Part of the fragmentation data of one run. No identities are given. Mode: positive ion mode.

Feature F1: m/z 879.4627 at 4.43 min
main peaks (>10%) | 448.2191 / 507.2318 / 508.2407 / 631.3116 / 632.3147 / 879.4638
other peaks (<10%) | 332.1701 / 343.1626 / 374.1943 / 423.1767 / 425.1649 / 435.1295 / 437.1302 / 471.1331 / 506.1488 / 506.2356 / 513.2863 / 633.3199 / 859.2961 / 876.3106 / 877.3065 / 877.4594

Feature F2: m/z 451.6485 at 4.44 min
main peaks (>10%) | 124.1133 / 154.1241 / 194.0709 / 206.0641 / 223.0883 / 251.0926 / 253.1361 / 262.1421 / 374.1913 / 375.1703 / 375.2501 / 382.1561 / 400.1671 / 401.1665 / 404.1973 / 411.6751 / 412.1707 / 413.3029 / 414.3073 / 423.1766 / 425.1670 / 428.1962

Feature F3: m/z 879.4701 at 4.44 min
main peaks (>10%) | 448.2208 / 506.2270 / 507.2328 / 631.3149 / 632.3169 / 877.4482 / 879.4677
other peaks (<10%) | 343.1652 / 361.1674 / 375.1865 / 378.3349 / 421.1501 / 422.1614 / 423.1689 / 424.1523 / 424.1803 / 434.2110 / 435.1334 / 435.2151 / 439.1646 / 508.2417 / 633.3276

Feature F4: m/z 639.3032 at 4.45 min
main peaks (>10%) | 209.1250 / 301.1540 / 413.1706 / 429.1654 / 430.1689 / 431.1794 / 516.2319 / 639.3024
other peaks (<10%) | 166.0854 / 243.1503 / 257.1280 / 285.1370 / 302.1610 / 303.1374 / 329.1451 / 330.1533 / 401.1690 / 423.1722 / 433.1903 / 517.2368 / 621.2962 / 637.2722

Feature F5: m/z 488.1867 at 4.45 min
main peaks (>10%) | 124.1130 / 236.1273 / 375.1680 / 423.1722 / 424.1769 / 425.1716
other peaks (<10%) | 170.0574 / 178.1227 / 195.1011 / 206.0561 / 237.1323 / 269.2064 / 275.0782 / 293.0833 / 306.1242 / 309.1806 / 333.1594 / 377.1656 / 399.6585 / 426.1653 / 468.1725 / 477.2829

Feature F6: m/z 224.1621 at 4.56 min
main peaks (>10%) | 165.0562 / 182.1523 / 207.0329 / 208.1742 / 209.0108 / 224.1605
other peaks (<10%) | 138.0746 / 156.9776 / 159.9668 / 161.9461 / 191.0020 / 197.1313 / 200.9768 / 201.9774

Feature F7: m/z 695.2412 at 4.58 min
main peaks (>10%) | 89.0629 / 221.1429 / 361.1587 / 365.1464 / 396.1832 / 397.1830 / 423.1787 / 425.1819 / 695.2431
other peaks (<10%) | 94.1211 / 177.1172 / 219.0625 / 259.1020 / 266.1703 / 339.1256 / 340.1237 / 341.1325 / 373.1364 / 397.2153 / 399.2175 / 424.1762 / 647.2600

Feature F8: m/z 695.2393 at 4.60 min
main peaks (>10%) | 396.1817 / 423.1703 / 695.2408
other peaks (<10%) | 124.1133 / 133.0860 / 166.0928 / 177.1136 / 179.0355 / 235.1161 / 291.1709 / 293.0874 / 339.1227 / 357.2894 / 365.1463 / 375.1702 / 393.2198 / 394.1722 / 397.1869 / 425.1749 / 493.1864 / 557.1970 / 675.4681

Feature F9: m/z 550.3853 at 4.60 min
main peaks (>10%) | 159.0746 / 201.1666 / 221.1518 / 339.2628 / 350.8877 / 382.2122 / 395.2256 / 413.2368 / 414.2462 / 430.2134 / 446.2280 / 453.0060 / 456.2024 / 490.6734 / 493.1943 / 497.3379 / 498.3383 / 511.2103 / 529.2151 / 530.2260 / 532.3787 / 547.2197

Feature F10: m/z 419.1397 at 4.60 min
main peaks (>10%) | 148.0759 / 149.0775 / 371.1399 / 419.1366
other peaks (<10%) | 86.0971 / 126.0898 / 148.0118 / 150.0824 / 209.1472 / 213.1598 / 255.1673 / 270.1845 / 281.1227 / 304.0563 / 358.1564 / 370.2339 / 372.1360 / 373.1328 / 389.0522 / 403.1447 / 417.2204 / 417.2521

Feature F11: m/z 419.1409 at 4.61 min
main peaks (>10%) | 148.0762 / 371.1346 / 419.1441
other peaks (<10%) | 110.0617 / 120.0793 / 149.0790 / 154.0785 / 167.0888 / 225.1626 / 239.1150 / 253.0666 / 259.2157 / 297.1129 / 314.1834 / 329.1262 / 339.6535 / 372.1370 / 373.1396 / 400.2430 / 401.1328 / 402.1543 / 411.1899

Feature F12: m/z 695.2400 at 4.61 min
main peaks (>10%) | 293.0896 / 339.1157 / 365.1400 / 396.1818 / 397.1864 / 423.1657 / 424.1803 / 425.1683 / 695.2418
other peaks (<10%) | 124.1134 / 183.1425 / 219.0690 / 233.0682 / 245.0782 / 271.1722 / 309.0722 / 363.1710 / 424.2417 / 466.6629 / 516.1864 / 647.2209 / 685.8040

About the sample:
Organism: Homo sapiens
MS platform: maXis
Study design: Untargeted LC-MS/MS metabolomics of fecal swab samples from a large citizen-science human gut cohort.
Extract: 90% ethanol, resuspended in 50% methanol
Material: feces
Title: AmericanGut3K dataset
Accession: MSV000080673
